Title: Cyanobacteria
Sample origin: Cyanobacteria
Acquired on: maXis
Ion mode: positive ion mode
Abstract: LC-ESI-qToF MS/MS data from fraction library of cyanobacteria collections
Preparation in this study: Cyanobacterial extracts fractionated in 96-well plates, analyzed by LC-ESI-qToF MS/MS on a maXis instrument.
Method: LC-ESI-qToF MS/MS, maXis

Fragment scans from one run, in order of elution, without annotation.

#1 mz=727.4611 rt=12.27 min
727.4585,100.0 685.4323,31.1 686.4482,17.3 724.4760,11.9 264.2701,10.3 687.4235,10.1 420.9060,9.7 687.4621,9.4
453.7302,8.4 286.1999,8.1 362.9231,8.1 252.8787,7.8 485.0258,7.8 320.8849,7.6 418.1381,7.5 459.2027,7.0
485.9028,7.0 389.8523,6.9 583.2664,6.9 158.9662,6.7 526.3762,6.7 254.9040,6.5

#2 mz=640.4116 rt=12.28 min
640.4113,100.0 569.3109,34.3 570.3171,15.7 611.4413,13.8 270.1881,12.8 122.0951,12.1 261.1314,12.1 362.9360,12.1
230.9604,11.8 553.2927,11.6 302.2158,11.4 140.9583,11.1 429.3305,11.1 197.9736,10.6 269.2043,10.6 395.1991,10.6
407.8971,10.6 579.8759,10.6 595.3330,10.6 349.2994,10.4 571.3288,10.4 389.1806,10.1

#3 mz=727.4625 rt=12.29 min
727.4594,100.0 725.5165,79.9 685.4351,48.6 657.3523,11.3 686.4246,11.0 470.2764,9.6 226.9508,8.6 498.3130,7.6
265.9529,7.4 469.2823,7.4 122.0962,7.1 661.5113,6.9 443.2561,6.8 687.4434,6.7 283.0134,6.5 462.4408,6.5
658.3813,6.5 173.0780,6.4 285.2375,6.4 684.3978,6.4 420.3465,6.2 725.6335,6.1

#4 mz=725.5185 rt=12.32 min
725.5183,100.0 497.3122,19.2 685.4370,17.7 469.2774,17.1 686.4407,9.2 285.2383,8.0 723.5048,6.8 470.2850,4.8
265.9648,4.7 319.9193,4.3 95.0895,4.1 173.0827,4.1 564.4562,3.9 97.0301,3.9 314.2596,3.7 722.5035,3.6
497.3672,3.6 164.0728,3.5 657.3573,3.5 243.9348,3.3 384.1476,3.2 418.9075,3.2

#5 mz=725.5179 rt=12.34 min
725.5192,100.0 469.2827,21.1 497.3074,20.9 685.4357,16.6 470.2819,11.3 498.3204,8.6 686.4539,8.1 226.9537,7.7
285.2463,7.3 211.2046,6.9 722.4965,6.8 584.5536,5.6 97.0324,5.2 687.4486,4.8 311.2986,4.8 614.3536,4.4
430.9092,4.1 314.2692,4.0 468.4140,4.0 524.8161,4.0 297.1719,3.8 522.5920,3.8

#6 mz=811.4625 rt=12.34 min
811.4631,100.0 583.2551,24.4 555.2263,15.9 556.2314,6.9 362.9299,6.5 586.2631,6.3 265.9649,5.6 481.3163,5.6
584.2599,5.1 273.1812,5.0 114.1057,4.5 537.2540,4.4 328.8125,4.1 362.9021,4.0 325.0196,3.9 430.9275,3.9
197.9737,3.8 270.9836,3.8 336.9498,3.8 552.3279,3.8 808.6321,3.8 226.9519,3.7

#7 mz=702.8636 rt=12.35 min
430.9162,100.0 226.9510,73.5 158.9641,55.2 362.9288,38.0 498.9008,31.7 699.4103,20.8 294.9447,19.3 566.8911,17.2
700.4344,12.4 496.9373,11.8 530.5422,9.8 584.4910,9.8 268.1279,9.6 634.8639,9.5 158.9362,9.1 188.1218,9.1
228.9571,8.9 570.3210,8.9 345.0055,8.5 699.6111,8.5 631.2305,8.3 689.5735,8.3

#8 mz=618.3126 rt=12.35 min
315.0576,100.0 521.2245,95.9 577.2901,63.9 317.0547,63.2 579.2855,36.2 523.2216,35.2 333.0671,33.3 522.2300,32.2
578.2919,27.7 316.0625,19.5 335.0698,19.3 580.2868,11.3 564.2525,11.2 108.0818,11.0 562.2430,10.0 524.2328,9.7
334.0731,7.7 191.1431,7.0 299.0248,6.8 343.0694,6.2 158.9613,6.1 158.9989,6.1

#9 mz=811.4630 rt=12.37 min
811.4571,100.0 583.2509,21.2 555.2213,17.8 556.2184,17.6 584.2544,10.1 226.9557,7.9 329.0241,7.2 537.9131,6.7
265.9570,5.3 537.2505,4.9 538.9233,4.6 742.4554,4.6 799.4192,4.3 337.1714,3.9 722.5847,3.8 404.9361,3.7
518.8311,3.6 283.2706,3.6 611.4246,3.6 792.5463,3.6 230.2283,3.5 302.2079,3.5

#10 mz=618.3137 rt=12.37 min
315.0555,100.0 577.2847,73.4 521.2239,63.5 317.0555,40.7 579.2830,36.9 333.0681,31.2 522.2258,29.2 578.2897,23.3
523.2215,22.9 316.0608,15.6 335.0646,12.4 318.0541,11.5 108.0827,9.4 562.2623,8.5 580.2783,8.0 524.2258,7.6
299.0251,5.6 565.2493,5.4 334.0694,5.1 226.9456,5.1 563.2401,5.1 297.0951,5.0

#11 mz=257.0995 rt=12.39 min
257.0990,100.0 120.9880,12.4 141.0715,8.4 165.9799,8.1 255.1641,8.0 171.0930,6.9 188.0558,6.9 190.9848,5.9
241.1603,5.6 167.0096,5.5 190.8995,5.2 190.9628,5.2 255.1164,5.2

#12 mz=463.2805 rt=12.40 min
226.9489,100.0 393.2166,62.6 461.3389,51.6 149.0360,40.0 214.2626,33.5 325.0296,29.7 461.2791,29.7 190.8583,28.4
227.9547,28.4 428.2334,27.1 461.4864,26.4 299.0749,25.8 326.8747,25.8 389.2191,25.8 420.3215,25.8 294.9418,25.2
460.2921,25.2 461.1716,25.2 158.9665,24.5 199.1118,24.5 242.2859,24.5 270.3217,23.9

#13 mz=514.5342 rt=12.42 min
227.0128,100.0 512.6553,80.0 261.2072,76.9 512.4641,75.4 176.0048,72.3 280.0510,72.3 511.6697,72.3 455.3376,69.2
142.9778,67.7 485.9544,67.7 511.4059,67.7 428.3248,64.6 305.2257,63.0 289.8722,61.5 312.0023,61.5 485.0772,61.5
266.0357,58.5 431.0398,58.5 441.4415,56.9 333.2219,55.4 347.1724,55.4 349.2747,55.4

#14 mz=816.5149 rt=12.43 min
812.6810,100.0 227.0097,66.5 813.6770,53.2 159.0024,47.4 431.0212,41.1 584.4001,39.9 585.3963,37.0 503.0840,36.4
746.6101,36.4 272.0741,33.5 814.4216,31.2 814.6818,29.5 329.1179,28.9 583.4172,28.9 811.6642,28.9 556.4268,28.3
337.9440,27.8 738.2037,27.8 266.0331,26.6 537.3840,26.6 541.0400,26.6 556.3563,26.6

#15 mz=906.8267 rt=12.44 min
227.0093,100.0 363.0191,35.9 903.7974,30.0 635.0304,21.3 431.0235,20.1 703.0466,19.5 904.7988,19.3 159.0038,18.2
771.0546,18.1 494.6953,17.9 839.7092,17.9 538.3822,11.2 839.0604,11.2 295.0119,10.6 584.4028,9.7 567.3829,9.4
266.0287,9.1 559.3770,9.1 606.0626,9.1 840.7300,9.1 421.0189,8.9 242.2971,8.7

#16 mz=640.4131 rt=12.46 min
569.4615,100.0 637.5579,48.5 266.0263,42.3 289.2351,38.7 575.4757,38.0 354.9404,34.4 638.7720,34.4 427.9619,33.1
104.1357,32.5 122.1321,32.5 183.0101,31.3 136.1516,30.7 571.4764,30.7 283.3343,30.1 435.0779,29.4 469.4141,28.8
302.2454,28.2 596.7115,27.6 638.7267,27.6 124.1556,27.0 553.3596,27.0 257.0240,26.4

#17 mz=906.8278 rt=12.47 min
903.5623,100.0 430.9109,93.6 226.9518,80.2 770.8508,69.9 904.5635,54.3 906.8262,52.1 634.8735,47.4 362.9248,41.2
498.8928,38.1 702.8582,35.0 452.4840,33.9 494.5669,33.9 839.4814,33.9 902.5414,25.6 158.9595,20.3 838.8317,20.3
840.5015,18.5 566.8919,18.3 591.2605,17.8 904.9518,16.0 636.8920,15.1 453.4673,14.7

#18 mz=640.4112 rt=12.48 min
640.4076,100.0 569.3140,28.5 437.1512,22.7 226.9452,22.4 243.1233,20.0 186.0874,17.8 226.9662,17.2 570.3069,16.9
379.1734,15.3 574.3417,15.3 614.5926,15.3 265.9645,15.0 638.3928,14.7 558.9590,14.4 569.5535,14.4 160.9667,14.1
336.9337,14.1 407.2003,13.8 562.5927,13.8 576.4898,13.8 356.8258,13.5 434.9514,13.5

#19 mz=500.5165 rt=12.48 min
226.9520,100.0 362.9232,23.7 500.5162,22.2 452.4778,21.6 453.4833,15.9 158.9664,14.0 497.5731,13.5 454.4883,10.8
496.5620,8.6 294.9342,8.1 463.2829,7.4 320.8539,7.3 430.9196,6.5 195.1157,6.4 184.8834,6.3 297.9086,6.1
377.3386,6.0 242.1971,5.8 411.1578,5.6 399.2276,5.5 413.2428,5.5 457.2688,5.5

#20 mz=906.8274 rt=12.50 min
226.9506,100.0 430.9145,63.4 362.9284,43.5 770.8582,37.9 903.5650,34.3 904.5539,33.3 839.4955,29.9 902.5613,26.4
906.8250,25.8 498.9011,24.6 453.4801,24.4 566.8982,22.5 363.9336,21.4 294.9376,18.6 772.8702,16.8 496.5678,16.3
404.9392,14.9 494.5659,14.3 626.2512,14.3 634.8800,14.0 195.0910,12.6 364.9331,12.6

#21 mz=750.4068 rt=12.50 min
709.3770,100.0 711.3781,71.0 710.3834,70.1 712.3813,22.8 226.9519,16.7 746.8392,13.5 747.8447,13.5 243.9562,8.0
653.3243,6.4 683.4337,6.2 674.8452,6.1 694.3480,5.8 713.3937,5.7 325.0798,5.6 693.3530,5.6 747.4026,5.6
184.8951,5.5 239.1586,5.5 430.9259,5.2 575.2686,5.2 477.8892,5.1 334.1418,5.0

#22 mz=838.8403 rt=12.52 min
226.9524,100.0 702.8658,45.9 566.8905,45.4 430.9109,35.7 583.2520,23.3 634.8757,17.2 362.9296,15.3 770.8591,12.7
772.4689,12.5 498.9036,12.4 228.9575,10.5 158.9609,9.7 836.7502,9.1 265.9626,9.0 537.9132,8.7 270.9901,8.2
771.4839,8.1 567.8877,7.7 500.0295,7.2 696.7253,7.2 711.4008,7.2 772.5173,7.2
